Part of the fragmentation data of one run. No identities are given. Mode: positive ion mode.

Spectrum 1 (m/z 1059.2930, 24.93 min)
{m=266.9545 i=18 | m=268.9299 i=17 | m=280.9969 i=38 | m=282.0189 i=33 | m=282.9813 i=44 | m=354.9920 i=68 | m=355.9992 i=61 | m=356.9881 i=100 | m=358.0160 i=46 | m=359.0087 i=27 | m=430.0372 i=29 | m=431.0110 i=44 | m=432.0244 i=38 | m=433.0015 i=19 | m=504.0715 i=19 | m=505.0293 i=32 | m=506.0524 i=38 | m=507.0380 i=16}

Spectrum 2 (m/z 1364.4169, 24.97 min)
{m=725.2582 i=27 | m=774.6750 i=33 | m=821.6674 i=19 | m=895.9536 i=33 | m=1014.7798 i=29 | m=1112.5281 i=19 | m=1180.5128 i=13 | m=1198.1538 i=100 | m=1245.8505 i=13 | m=1248.8711 i=17 | m=1262.1957 i=24 | m=1271.4430 i=13 | m=1280.8112 i=28 | m=1301.8702 i=12 | m=1308.1284 i=41 | m=1311.9729 i=15 | m=1329.8298 i=44 | m=1347.0197 i=52}

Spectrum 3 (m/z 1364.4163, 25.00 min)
{m=495.3091 i=25 | m=753.5040 i=50 | m=895.7537 i=78 | m=996.9606 i=60 | m=1248.8110 i=33 | m=1301.0616 i=46 | m=1302.9799 i=25 | m=1303.7599 i=27 | m=1304.6035 i=33 | m=1306.2744 i=96 | m=1314.3242 i=86 | m=1329.7213 i=61 | m=1345.7388 i=100 | m=1346.9714 i=18}

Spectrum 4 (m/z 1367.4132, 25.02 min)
{m=761.2451 i=25 | m=764.5255 i=29 | m=772.1682 i=59 | m=800.6615 i=29 | m=1131.0889 i=26 | m=1138.0780 i=26 | m=1198.8492 i=45 | m=1202.5670 i=34 | m=1250.1829 i=52 | m=1251.4857 i=89 | m=1252.6677 i=52 | m=1282.7134 i=82 | m=1304.1145 i=100 | m=1309.7073 i=92 | m=1312.8815 i=27 | m=1321.6068 i=24 | m=1331.1313 i=36 | m=1350.0308 i=24}

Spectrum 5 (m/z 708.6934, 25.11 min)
{m=227.1448 i=5 | m=264.1161 i=4 | m=325.3849 i=5 | m=384.2691 i=2 | m=411.3302 i=4 | m=436.5296 i=2 | m=582.3329 i=9 | m=624.7095 i=3 | m=631.5364 i=2 | m=632.5652 i=81 | m=650.4430 i=100 | m=652.2134 i=2 | m=653.4905 i=3 | m=663.5335 i=3 | m=673.5131 i=11 | m=690.8588 i=7 | m=691.5692 i=2 | m=692.5387 i=2}

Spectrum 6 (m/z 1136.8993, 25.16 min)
{m=108.0406 i=27 | m=137.8934 i=29 | m=151.8886 i=25 | m=155.0834 i=31 | m=155.9962 i=27 | m=213.1794 i=25 | m=254.2037 i=31 | m=261.2562 i=25 | m=325.2110 i=100 | m=343.6577 i=28 | m=447.1714 i=26 | m=538.0006 i=32 | m=669.6568 i=29 | m=705.2852 i=29 | m=707.5208 i=33 | m=793.4611 i=31 | m=881.5659 i=45 | m=1053.9824 i=30}

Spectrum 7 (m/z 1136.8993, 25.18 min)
{m=263.1720 i=4 | m=341.2818 i=4 | m=357.1792 i=6 | m=359.3005 i=5 | m=385.2220 i=9 | m=387.1960 i=4 | m=403.2523 i=17 | m=405.2643 i=7 | m=417.2205 i=5 | m=421.2498 i=11 | m=423.2258 i=8 | m=482.3046 i=8 | m=527.4523 i=5 | m=557.3133 i=24 | m=667.4309 i=5 | m=685.4481 i=14 | m=703.3924 i=100 | m=720.5122 i=4}

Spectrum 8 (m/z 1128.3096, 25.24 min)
{m=147.0653 i=31 | m=149.0445 i=59 | m=207.0318 i=31 | m=221.0839 i=100 | m=225.0424 i=48 | m=239.0946 i=20 | m=266.9985 i=27 | m=281.0505 i=89 | m=282.0511 i=25 | m=285.0090 i=30 | m=299.0608 i=40 | m=341.0170 i=86 | m=342.0174 i=34 | m=355.0690 i=84 | m=356.0696 i=31 | m=359.0278 i=35 | m=400.9836 i=23 | m=415.0363 i=22}

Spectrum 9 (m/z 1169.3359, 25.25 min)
{m=752.4673 i=31 | m=821.9464 i=24 | m=863.5798 i=16 | m=888.4514 i=28 | m=914.6879 i=22 | m=953.7465 i=16 | m=970.0964 i=17 | m=1037.6587 i=25 | m=1084.2838 i=29 | m=1116.5175 i=72 | m=1119.8857 i=44 | m=1121.5385 i=20 | m=1127.8289 i=35 | m=1133.8170 i=99 | m=1134.6118 i=45 | m=1150.7551 i=100 | m=1151.7155 i=40 | m=1164.1246 i=69}

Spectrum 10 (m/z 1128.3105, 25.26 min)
{m=147.0652 i=30 | m=149.0444 i=54 | m=207.0318 i=34 | m=221.0837 i=96 | m=225.0423 i=48 | m=239.0945 i=22 | m=266.9982 i=31 | m=281.0503 i=100 | m=285.0089 i=30 | m=299.0606 i=41 | m=326.9650 i=13 | m=341.0168 i=89 | m=344.9754 i=10 | m=355.0687 i=96 | m=359.0274 i=48 | m=400.9832 i=25 | m=415.0353 i=28 | m=429.0880 i=20}

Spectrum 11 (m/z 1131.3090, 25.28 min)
{m=147.0650 i=40 | m=149.0443 i=62 | m=207.0317 i=30 | m=221.0837 i=100 | m=222.0846 i=32 | m=225.0422 i=43 | m=266.9983 i=32 | m=281.0501 i=77 | m=282.0508 i=35 | m=285.0091 i=31 | m=299.0607 i=38 | m=341.0167 i=70 | m=342.0173 i=48 | m=343.0145 i=39 | m=355.0690 i=63 | m=356.0689 i=44 | m=357.0668 i=29 | m=359.0266 i=31}

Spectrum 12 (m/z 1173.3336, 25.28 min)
{m=525.2381 i=27 | m=779.5552 i=11 | m=794.6334 i=35 | m=918.8964 i=22 | m=920.6498 i=17 | m=921.5787 i=12 | m=992.6447 i=7 | m=1043.8837 i=23 | m=1057.8134 i=32 | m=1109.2211 i=23 | m=1115.7194 i=55 | m=1122.5582 i=10 | m=1124.2999 i=23 | m=1136.2404 i=100 | m=1155.8978 i=22}

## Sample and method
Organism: Homo sapiens
Mass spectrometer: LTQ Velos ETD
Sample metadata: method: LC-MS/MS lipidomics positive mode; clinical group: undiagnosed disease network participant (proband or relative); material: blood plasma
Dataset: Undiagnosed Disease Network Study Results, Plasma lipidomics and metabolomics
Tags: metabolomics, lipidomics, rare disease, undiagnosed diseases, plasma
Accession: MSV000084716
